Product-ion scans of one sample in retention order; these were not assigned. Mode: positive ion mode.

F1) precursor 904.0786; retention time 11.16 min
265.2537	43
266.2568	21
339.2903	27
601.5181	103
602.5226	219
603.5314	743
604.5348	999
605.5497	143
606.5496	202
630.5529	31
868.7786	20
886.7913	165
900.9142	31

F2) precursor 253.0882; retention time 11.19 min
59.0634	420
88.9381	24
114.9522	36
116.9686	731
134.9796	52
152.9885	29
195.0365	999
253.0899	97

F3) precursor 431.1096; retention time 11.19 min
116.9690	194
134.9784	35
195.0364	755
237.0839	999
431.1118	78

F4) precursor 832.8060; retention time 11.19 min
257.2469	16
533.5271	228
535.5428	709
559.5428	498
561.5560	263
573.4845	16
575.4999	36
575.5693	15
652.6555	15
670.6572	16
717.6751	36
815.7781	44
832.8079	999

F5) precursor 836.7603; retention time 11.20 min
537.4924	275
549.4867	71
551.5031	111
563.5067	517
565.5182	48
577.5167	270
579.5316	45
591.5361	35
651.5410	12
777.5966	11
819.7512	11
819.7798	12
836.7650	999

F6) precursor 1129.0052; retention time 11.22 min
547.4602	15
549.4903	20
551.5054	17
573.4841	101
575.4987	196
577.5149	107
599.5032	52
601.5183	99
603.5320	51
687.6358	9
827.7197	9
829.7245	130
831.7342	29
837.7380	24
855.7398	366
857.7560	41
872.7833	9
874.7894	9
934.8013	8
1111.9873	55
1129.0045	999

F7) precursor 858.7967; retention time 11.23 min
184.0742	54
559.5437	665
561.4905	63
561.5601	999
573.4855	40
585.5618	25
587.5061	40
587.5751	66
599.5009	30
601.5179	52
841.7999	138

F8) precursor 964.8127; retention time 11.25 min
59.0639	23
619.6045	187
665.5861	38
879.7329	153
881.7441	21
882.7614	999
906.7626	45
947.8466	48

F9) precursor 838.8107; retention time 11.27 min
523.4742	20
537.5220	112
538.4862	43
539.5008	39
551.5045	155
553.5074	28
564.5112	89
565.5524	999
578.5192	47
579.5251	94
593.5692	30
593.6045	20
626.9966	24
658.6401	29
779.6032	33
821.7877	70

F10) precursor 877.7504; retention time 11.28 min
265.2525	49
266.2561	24
575.5010	85
576.5047	178
577.5137	823
578.5168	999
579.5271	97
580.5304	114
602.5197	32
603.5301	619
604.5330	837
605.5455	43
606.5477	70
860.7728	130
874.9837	49

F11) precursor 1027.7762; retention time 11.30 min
116.9678	52
195.0357	999
196.0389	34
1027.7778	850

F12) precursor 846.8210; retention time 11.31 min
184.0741	26
263.2372	39
547.4726	450
547.5414	63
549.4874	735
549.5558	99
551.5015	39
573.4874	782
573.5582	70
575.5035	999
575.5765	58
577.5179	53
601.5200	303
603.5339	38
661.6096	141
811.6852	73
829.7184	179

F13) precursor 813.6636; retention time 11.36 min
184.0738	658
264.2692	142
265.2733	96
603.6256	26
615.6260	110
628.5405	40
632.6396	51
633.6357	403
651.6494	61
795.6898	999

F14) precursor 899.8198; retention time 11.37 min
263.2375	33
339.2896	22
576.5066	22
577.5175	35
578.5215	51
599.5033	414
600.5067	758
601.5186	598
602.5213	999
603.5336	59
604.5368	104
626.5177	39
864.7496	57
882.7616	562
896.9032	34

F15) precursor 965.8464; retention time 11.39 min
59.0635	16
603.5324	9
617.5312	6
683.6004	6
880.7398	30
882.7653	9
883.7629	138
905.7559	12
907.7687	53
921.7488	12
962.7396	5
965.8440	999

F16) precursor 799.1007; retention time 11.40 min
217.0180	605
393.0363	27
411.0469	999
587.0621	40
605.0723	308
799.1047	132

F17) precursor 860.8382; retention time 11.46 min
533.5281	65
559.5431	28
561.4828	67
561.5590	911
563.4981	54
563.5731	259
573.4861	23
575.5022	123
575.5732	21
587.5002	72
587.5739	151
589.5194	57
589.5898	301
601.5187	72
603.5320	40
675.6276	59
843.8058	88
860.8344	999

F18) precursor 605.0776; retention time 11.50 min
217.0180	999
411.0464	827
605.0750	80

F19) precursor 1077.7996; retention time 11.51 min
116.9686	51
195.0367	999
882.7568	39
883.7626	256
1077.8024	994

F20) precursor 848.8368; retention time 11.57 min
533.5278	20
549.4867	435
549.5544	69
551.5016	391
575.5015	999
575.5728	53
577.5173	380
577.5850	56
603.5327	97
831.7344	46

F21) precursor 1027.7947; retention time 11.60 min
116.9688	48
195.0361	999
1027.7825	820

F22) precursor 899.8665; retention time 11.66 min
263.2365	24
577.5155	32
578.5206	60
599.5020	321
600.5052	658
601.5165	523
602.5205	999
603.5329	55
604.5378	75
626.5218	32
864.7460	44
882.7604	476
896.9184	25

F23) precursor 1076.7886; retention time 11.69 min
195.0360	31
217.0174	33
881.7548	122
882.7554	999
1076.7830	391

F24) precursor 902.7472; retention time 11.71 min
265.2531	61
339.2902	47
575.5021	34
577.5175	34
601.5172	354
602.5230	75
603.5304	999
604.5616	66
605.1429	68
605.5444	334
629.5492	60
867.7767	28
885.7875	210
899.9178	45

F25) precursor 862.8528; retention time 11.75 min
519.5123	55
533.5280	181
535.5439	36
547.5432	58
561.5597	75
563.4917	33
563.5710	551
565.5345	56
575.5017	47
575.5748	53
577.5160	91
577.5892	45
589.5104	42
589.5878	419
591.5353	14
591.6060	598
603.5333	42
603.6060	27
605.5469	12
605.6216	23
845.8108	65
862.8505	999

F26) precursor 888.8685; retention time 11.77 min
533.5288	57
545.5278	29
547.5443	36
559.5447	23
561.5596	71
575.5027	26
575.5742	15
587.5732	22
589.5099	21
589.5880	682
591.5336	159
591.6000	73
601.5173	127
603.5331	135
603.6042	37
615.5337	25
615.6026	22
617.6213	294
703.6589	45
871.8198	93
888.8605	999

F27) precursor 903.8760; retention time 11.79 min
265.2528	31
601.5170	104
602.5203	203
603.5311	723
604.5338	999
605.5485	100
606.5505	186
630.5506	28
886.7899	134
900.9133	29

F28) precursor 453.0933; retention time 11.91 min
217.0174	301
259.0628	999
453.0884	243

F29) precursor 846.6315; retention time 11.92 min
184.0720	64
264.2673	29
265.2706	26
547.4658	178
549.4848	258
573.4814	306
575.4997	460
601.5139	108
630.6150	33
631.6172	175
648.6289	22
649.6288	279
661.6104	999
667.6422	34
788.6171	33
811.6757	887
829.6906	574

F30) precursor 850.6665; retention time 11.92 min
549.4850	6
550.4875	5
551.5008	102
576.5040	10
577.5163	224
577.5839	7
579.5234	6
591.6010	6
847.9486	5
850.6685	999

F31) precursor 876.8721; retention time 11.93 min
265.2517	23
533.5237	51
547.5399	30
575.4999	93
576.5031	58
577.5151	999
577.5834	26
578.5201	34
579.5257	77
591.6050	20
602.5195	38
603.5311	724
605.5390	20
605.6212	147
691.6450	47
859.7687	46

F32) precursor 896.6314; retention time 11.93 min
184.0701	6
207.9974	70
239.2374	6
339.2837	8
478.3482	9
551.4971	7
575.4948	25
577.5154	71
577.5751	8
578.5284	9
579.5107	11
579.5353	13
597.4910	32
599.4964	176
601.5147	30
601.5463	8
603.5335	52
613.4996	7
623.5094	10
623.6220	8
689.6384	53
711.6203	32
713.6143	13
752.5668	11
809.6006	29
811.6556	7
822.6558	6
836.6442	19
837.6108	6
837.6335	10
838.6781	42
861.7432	6
879.7333	72
893.8511	8
893.9111	9
896.6290	999

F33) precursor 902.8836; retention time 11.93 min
601.5160	131
602.5189	59
603.5295	999
604.5352	31
605.5435	133
885.7820	72

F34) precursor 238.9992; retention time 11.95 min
59.0516	78
77.0416	75
79.0603	30
80.9475	61
88.9353	128
105.0350	391
114.9504	173
116.9684	999
117.9736	280
118.9747	176
123.0424	57
134.9761	119
136.9835	97
152.8917	84
153.9931	42
163.0767	666
180.9744	46
180.9802	103
195.0307	95
196.0383	376
197.0385	421
197.0520	138
222.1532	76
239.0006	960

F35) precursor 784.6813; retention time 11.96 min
252.2663	23
264.2687	270
282.2786	26
586.5900	149
588.6089	21
601.5170	32
604.6025	469
622.6077	73
766.6490	999

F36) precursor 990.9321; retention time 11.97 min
100.1120	9
549.4714	6
549.4952	6
577.5146	105
603.0270	58
603.5247	6
605.5480	103
633.5657	5
633.5944	5
645.6048	6
661.6124	8
663.6321	7
689.6396	140
690.6484	11
691.6556	197
717.6719	128
719.6807	11
745.7097	6
797.0544	40
797.0906	6
850.6802	25
879.7287	7
886.6529	6
905.7498	56
907.7469	7
908.7712	140
930.6522	7
973.0692	19
973.8466	6
990.9337	999

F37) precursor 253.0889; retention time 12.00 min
59.0633	479
88.9376	23
114.9527	33
116.9682	769
134.9783	66
152.9890	27
193.0019	24
195.0360	999
253.0882	109

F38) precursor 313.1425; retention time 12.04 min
59.0642	112
62.9858	25
65.0397	25
91.0544	921
105.0310	129
109.1046	77
121.0290	52
144.9856	76
149.0238	999
187.0305	139
187.0434	43
193.0317	44
194.1186	29
205.0841	350
226.9880	158
239.0684	49
252.9864	33
253.0122	50
256.2043	67
269.0319	86
284.0928	35
284.1010	132
296.1934	108
296.2180	153
296.2352	54

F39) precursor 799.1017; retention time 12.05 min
217.0181	604
393.0368	28
411.0465	999
587.0613	43
605.0735	341
799.0999	165

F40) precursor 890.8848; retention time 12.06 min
313.3074	10
519.5159	11
533.5283	59
535.5427	26
547.5428	162
549.5581	15
561.5582	204
563.5735	36
575.5723	76
577.5159	14
577.5891	22
589.5871	56
591.5211	31
591.5413	19
591.6035	507
593.5857	26
603.5325	44
603.6033	58
605.5474	14
605.6228	74
617.6185	107
619.6356	305
631.6315	16
803.5456	17
873.8577	39
890.8832	999

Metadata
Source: Mus musculus
Treatment: high-fat diet (54% kcal lard)
Method: QTOF positive mode
Material: sciatic nerve
Strain: BL6 (C57BL/6J)
Genotype: wild type
Time: 36 weeks of age
Dataset: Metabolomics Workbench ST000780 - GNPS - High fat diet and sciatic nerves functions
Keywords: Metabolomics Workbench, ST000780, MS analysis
